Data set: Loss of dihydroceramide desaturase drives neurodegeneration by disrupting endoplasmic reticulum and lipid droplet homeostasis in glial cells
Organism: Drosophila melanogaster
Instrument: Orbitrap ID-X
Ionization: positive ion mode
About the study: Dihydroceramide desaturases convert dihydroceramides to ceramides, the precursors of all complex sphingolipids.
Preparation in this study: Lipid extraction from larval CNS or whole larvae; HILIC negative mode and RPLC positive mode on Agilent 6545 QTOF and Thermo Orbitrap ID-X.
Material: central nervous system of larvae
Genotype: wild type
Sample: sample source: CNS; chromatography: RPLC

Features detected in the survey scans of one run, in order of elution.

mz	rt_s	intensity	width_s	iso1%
338.342	13	2.6e5	3	-
704.517	13	6.3e4	3	36
660.490	13	6.1e4	3	36
748.543	13	5.6e4	3	40
836.595	13	4.2e4	3	-
251.223	15	2.8e5	2	15
471.796	15	2.2e5	1	-
531.853	15	2.1e5	1	-
511.847	15	1.8e5	1	-
527.859	15	1.7e5	1	-
262.228	15	1.7e5	2	16
467.837	15	1.6e5	1	-
484.828	15	1.5e5	1	-
494.812	15	1.2e5	1	-
485.812	15	1.1e5	1	-
573.900	15	1.1e5	1	-
479.849	15	9.1e4	2	-
480.834	15	7.8e4	2	-
470.812	15	6.5e4	2	-
339.345	15	6.5e4	3	-
638.809	15	6.3e4	2	-
522.880	15	6.2e4	2	-
462.845	15	5.9e4	1	-
814.773	15	5.7e4	2	-
521.773	15	5.7e4	2	-
616.464	15	5.6e4	3	-
792.569	15	5.1e4	3	-
528.411	15	4.8e4	3	-
572.437	15	4.7e4	3	-
415.212	15	4.1e4	3	-
572.863	15	3.1e5	3	-
396.899	15	3.1e5	3	-
418.881	15	2.3e5	2	-
223.192	15	2.1e5	5	-
594.845	15	1.9e5	3	-
220.935	15	1.9e5	3	-
770.809	15	1.3e5	3	-
210.196	15	1.2e5	10	-
440.863	15	1.2e5	2	-
924.791	15	1.1e5	3	-
616.827	15	1.0e5	2	-
946.773	15	9.2e4	3	-
224.176	15	8.0e4	4	-
242.917	15	7.4e4	3	-
792.791	15	7.0e4	2	-
232.929	15	6.5e4	3	-
206.165	15	5.4e4	5	-
408.855	15	5.3e4	2	-
968.755	15	5.1e4	3	-
430.837	15	4.9e4	2	-
984.720	15	4.2e4	3	-
221.176	15	4.1e4	5	-
374.917	16	3.0e5	3	-
379.014	16	2.0e5	2	-
748.827	16	1.8e5	3	-
726.845	16	1.7e5	3	-
462.967	16	1.6e5	2	14
405.847	16	1.4e5	3	-
434.846	16	9.9e4	3	-
902.809	16	7.7e4	2	-
274.976	16	6.9e4	3	-
786.774	16	6.6e4	3	-
198.953	16	5.3e4	3	-
408.893	16	5.3e4	3	-
448.915	16	5.1e4	9	-
1078.772	16	5.0e4	2	-
420.920	16	4.9e4	9	-
632.792	16	4.7e4	3	-
1100.754	16	4.6e4	3	-
962.738	16	4.5e4	2	-
1122.736	16	4.3e4	2	-
412.864	16	2.0e5	3	-
528.899	16	1.8e5	3	-
704.863	16	1.0e5	3	-
610.810	16	1.0e5	3	-
940.756	16	5.5e4	2	-
566.846	17	2.2e5	3	-
390.882	17	2.2e5	3	-
255.945	17	2.2e5	4	-
588.828	17	1.7e5	3	-
764.792	17	1.0e5	3	-
742.810	17	7.6e4	2	-
282.905	17	5.6e4	4	-
880.827	17	5.3e4	3	-
603.793	17	4.4e4	2	63
427.829	17	4.4e4	3	-
465.904	17	4.4e4	4	-
490.817	19	1.7e5	5	-
271.917	19	1.1e5	5	-
273.917	19	9.5e4	3	-
312.920	19	6.4e4	3	-
531.853	19	5.5e4	2	-
513.843	19	2.3e5	3	-
494.812	19	8.3e4	3	11
481.889	19	7.9e4	4	18
479.849	19	7.0e4	6	-
466.817	19	6.0e4	5	-
480.834	19	5.5e4	5	25
511.847	19	4.8e4	3	-
570.713	20	4.7e4	3	-
503.850	21	6.7e4	6	-
279.254	22	2.3e5	5	16
236.212	22	1.9e5	7	-
287.200	22	1.5e5	4	14
293.129	22	1.2e5	5	14
277.239	22	1.2e5	4	-
573.957	22	9.8e4	6	-
260.212	22	8.1e4	6	22
234.197	22	7.5e4	4	12
216.126	22	7.0e4	4	-
448.291	22	6.7e4	5	-
249.207	22	6.6e4	5	-
460.269	22	6.1e4	5	34
252.207	22	5.6e4	5	-
616.827	22	5.5e4	8	-
281.270	22	4.5e4	5	-
209.184	22	4.2e4	5	-
1145.812	22	5.7e4	5	-
770.809	24	1.4e5	8	-
946.773	24	1.1e5	8	8
332.331	24	8.2e4	12	27
925.885	24	7.7e4	6	-
969.849	24	6.6e4	5	-
792.791	24	5.3e4	6	-
304.300	24	5.1e4	14	-
968.754	24	5.1e4	6	-
1299.794	24	4.3e4	6	-
1321.776	24	4.2e4	6	-
962.739	24	4.2e4	8	-
210.134	24	8.4e4	6	-
764.793	24	7.6e4	50	-
742.811	24	6.5e4	11	-
940.757	24	4.9e4	8	-
748.827	24	2.7e5	51	5
528.899	24	2.3e5	52	-
704.863	24	1.8e5	51	-
902.809	24	1.5e5	20	-
924.791	24	1.5e5	8	-
397.993	24	1.2e5	6	-
880.827	24	1.1e5	20	-
771.903	24	9.0e4	6	-
1123.830	24	7.0e4	5	-
222.029	24	6.7e4	6	-
1056.791	24	5.4e4	6	-
786.775	24	5.2e4	51	-
1254.737	24	5.2e4	6	-
1144.718	24	4.2e4	4	-
947.867	25	1.0e5	6	-
1100.754	25	1.0e5	6	-
749.921	25	1.0e5	6	9
1078.773	25	1.0e5	5	-
1122.736	25	8.0e4	6	-
1276.719	25	6.0e4	5	-
1101.848	25	4.0e4	7	-
420.920	27	4.5e4	14	-
448.915	28	4.3e4	15	13
312.920	29	4.2e4	12	-
273.917	31	5.7e4	19	-
220.935	55	1.5e5	52	-
581.811	55	1.2e5	49	-
198.953	55	5.5e4	52	-
242.917	55	4.9e4	46	-
440.863	55	4.8e4	52	-
418.881	55	1.4e5	52	-
603.793	55	4.6e4	48	-
594.845	67	1.4e5	52	-
396.899	67	2.6e5	52	3
784.053	73	1.0e5	4	26
405.010	73	9.7e4	5	9
666.132	73	8.4e4	4	26
630.071	73	7.8e4	4	17
653.147	73	6.9e4	4	18
387.720	73	6.6e4	4	33
806.035	73	5.9e4	4	23
580.973	73	5.1e4	4	-
584.089	73	4.8e4	5	18
960.017	73	4.2e4	4	29
840.080	73	1.6e5	3	24
1016.044	73	6.2e4	3	20
686.098	73	5.5e4	3	22
862.062	73	4.9e4	3	42
221.170	74	2.4e5	4	23
529.385	74	1.5e5	4	32
315.204	74	7.3e4	4	31
385.343	74	7.3e4	4	30
265.196	74	6.9e4	4	36
613.159	74	6.0e4	4	24
529.309	74	5.1e4	5	63
629.401	74	4.2e4	6	-
489.115	75	1.4e5	4	16
437.001	75	8.5e4	2	-
424.306	75	7.5e4	5	31
612.965	75	6.6e4	2	-
634.947	75	5.2e4	2	-
418.991	75	4.6e4	2	-
364.065	75	1.1e5	3	10
406.785	75	8.4e4	4	45
458.983	75	8.2e4	2	-
306.095	75	6.5e4	2	-
225.016	75	4.7e4	3	-
521.067	75	4.6e4	2	-
362.086	75	4.6e4	2	-
260.053	75	4.1e4	3	-
345.238	76	1.2e5	3	20
362.759	76	1.2e5	4	48
352.063	76	7.2e4	3	-
447.068	76	6.8e4	3	13
239.225	76	5.1e4	2	-
324.059	76	5.1e4	3	-
244.186	76	4.3e4	4	-
283.019	76	2.5e5	4	7
424.755	76	2.4e5	3	46
565.325	76	2.0e5	3	30
283.166	76	8.4e4	3	30
455.348	76	8.0e4	3	-
804.514	76	7.1e4	2	50
480.965	76	5.5e4	2	-
456.793	76	5.1e4	3	51
250.191	76	2.3e5	3	29
535.351	76	1.8e5	2	23
496.349	76	1.2e5	3	30
579.341	76	5.2e4	2	-
217.129	76	4.9e4	3	-
402.978	76	4.6e4	2	-
418.881	76	4.6e4	2	-
322.212	76	4.3e4	4	37
643.416	76	4.1e4	3	36
276.217	77	1.4e5	4	20
424.960	77	1.1e5	3	-
370.052	77	9.2e4	4	-
340.894	77	8.8e4	4	-
230.186	77	6.8e4	4	-
544.918	77	5.1e4	2	-
460.853	77	4.8e4	2	-
216.063	77	4.5e4	4	-
580.812	77	4.3e4	2	-
336.944	77	4.2e4	2	-
456.903	77	4.1e4	2	-
404.848	77	2.9e5	3	-
362.876	77	1.7e5	4	-
502.825	77	1.5e5	2	-
524.806	77	1.3e5	2	-
622.783	77	1.1e5	2	-
462.806	77	1.1e5	4	-
482.835	77	1.0e5	2	-
605.023	77	8.6e4	3	-
392.034	77	6.6e4	4	-
644.765	77	6.3e4	2	-
450.019	77	5.8e4	4	-
602.794	77	5.3e4	2	-
582.765	77	4.4e4	2	-
546.788	77	4.3e4	2	-
504.817	77	4.2e4	2	-
330.073	78	3.1e5	4	11
305.001	78	1.8e5	5	7
484.788	78	1.1e5	3	-
453.924	78	6.1e4	4	-
244.896	78	6.0e4	5	-
216.985	78	5.9e4	4	-
542.747	78	5.4e4	4	-
662.706	78	4.9e4	2	-
600.705	78	4.5e4	2	-
660.661	78	4.3e4	2	-
344.844	78	1.1e5	3	-
600.981	78	8.3e4	3	-
755.668	78	5.0e4	2	-
520.765	78	4.5e4	2	-
602.978	78	4.4e4	2	-
485.064	79	2.7e5	4	15
316.776	79	2.0e5	2	-
352.055	79	2.0e5	4	-
400.806	79	1.7e5	3	-
374.037	79	1.7e5	6	-
260.027	79	1.2e5	5	-
688.554	79	1.2e5	2	-
320.865	79	1.2e5	3	-
311.983	79	1.1e5	3	-
842.445	79	1.0e5	2	-
458.765	79	1.0e5	3	-
750.507	79	9.4e4	2	-
844.442	79	8.9e4	2	-
716.575	79	8.9e4	2	-
846.439	79	8.1e4	2	-
238.045	79	8.0e4	4	-
266.878	79	7.6e4	6	-
481.023	79	7.5e4	3	-
257.949	79	7.3e4	3	-
746.513	79	7.1e4	2	-
484.741	79	7.1e4	3	-
576.679	79	7.0e4	3	-
654.622	79	6.8e4	2	-
866.424	79	6.7e4	2	-
779.484	79	6.4e4	2	-
636.587	79	6.3e4	2	-
906.443	79	5.8e4	2	-
483.020	79	5.6e4	2	-
774.530	79	5.5e4	2	-
694.546	79	5.0e4	2	-
391.924	79	4.9e4	3	-
431.995	79	4.9e4	2	-
516.723	79	4.7e4	3	-
578.676	79	4.6e4	2	-
542.975	79	4.5e4	2	-
658.893	79	4.4e4	2	-
258.865	79	4.4e4	2	-
572.637	79	3.3e5	2	-
288.860	79	3.3e5	5	-
254.824	79	3.2e5	2	-
314.779	79	3.1e5	2	-
224.886	79	3.1e5	4	-
422.788	79	3.1e5	4	-
574.634	79	3.1e5	2	-
242.917	79	3.0e5	7	-
372.738	79	2.8e5	2	-
632.593	79	2.7e5	2	-
490.652	79	2.6e5	2	-
488.655	79	2.6e5	2	-
480.747	79	2.5e5	3	-
306.871	79	2.5e5	6	-
482.744	79	2.4e5	3	-
258.818	79	2.4e5	2	-
333.965	79	2.3e5	4	-
630.596	79	2.2e5	2	-
424.785	79	2.2e5	4	-
512.682	79	2.1e5	3	-
374.735	79	2.0e5	2	-
540.702	79	2.0e5	3	-
634.590	79	1.9e5	2	-
434.691	79	1.8e5	2	-
690.552	79	1.8e5	2	-
548.611	79	1.8e5	2	-
598.661	79	1.7e5	3	-
312.782	79	1.7e5	2	-
492.649	79	1.6e5	2	-
428.699	79	1.6e5	2	-
342.800	79	1.6e5	3	-
576.631	79	1.6e5	2	-
518.673	79	1.6e5	3	-
355.947	79	1.6e5	5	-
570.640	79	1.5e5	2	-
656.619	79	1.5e5	2	-
322.811	79	1.5e5	3	-
241.155	79	1.5e5	5	-
550.608	79	1.5e5	2	-
384.764	79	1.4e5	3	-
546.614	79	1.4e5	2	-
600.658	79	1.4e5	2	-
498.684	79	1.4e5	2	-
606.569	79	1.3e5	2	-
538.705	79	1.3e5	3	-
500.681	79	1.3e5	2	-
538.981	79	1.3e5	3	-
460.714	79	1.3e5	3	-
780.445	79	1.3e5	2	-
402.803	79	1.2e5	4	-
782.442	79	1.2e5	2	-
370.741	79	1.2e5	2	-
300.876	79	1.2e5	2	-
692.549	79	1.2e5	2	-
540.978	79	1.2e5	3	-
608.567	79	1.2e5	2	-
330.227	79	1.2e5	3	-
658.617	79	1.1e5	2	-
596.664	79	1.1e5	2	-
460.762	79	1.0e5	3	-
329.923	79	1.0e5	3	-
784.439	79	1.0e5	2	-
748.510	79	1.0e5	2	-
604.572	79	1.0e5	2	-
258.170	79	9.8e4	6	-
447.838	79	9.7e4	2	-
366.826	79	9.3e4	5	-
628.599	79	9.2e4	2	-
376.732	79	9.2e4	2	-
543.023	79	9.2e4	3	-
714.578	79	9.2e4	2	-
486.658	79	9.1e4	2	-
558.640	79	8.7e4	2	-
326.805	79	8.5e4	3	-
542.699	79	8.2e4	2	-
556.643	79	8.0e4	2	-
322.858	79	7.9e4	5	-
284.841	79	7.9e4	3	-
502.678	79	7.7e4	2	-
391.780	79	7.7e4	3	47
864.427	79	7.6e4	2	-
656.895	79	7.5e4	2	-
471.864	79	7.4e4	3	-
436.688	79	7.4e4	2	-
384.858	79	7.3e4	6	-
772.533	79	7.3e4	2	-
445.841	79	7.2e4	2	-
402.756	79	7.2e4	2	-
494.646	79	6.9e4	2	-
331.921	79	6.8e4	3	-
610.564	79	6.8e4	2	-
518.720	79	6.7e4	3	-
868.421	79	6.6e4	2	-
565.005	79	6.5e4	4	-
198.862	79	6.5e4	3	-
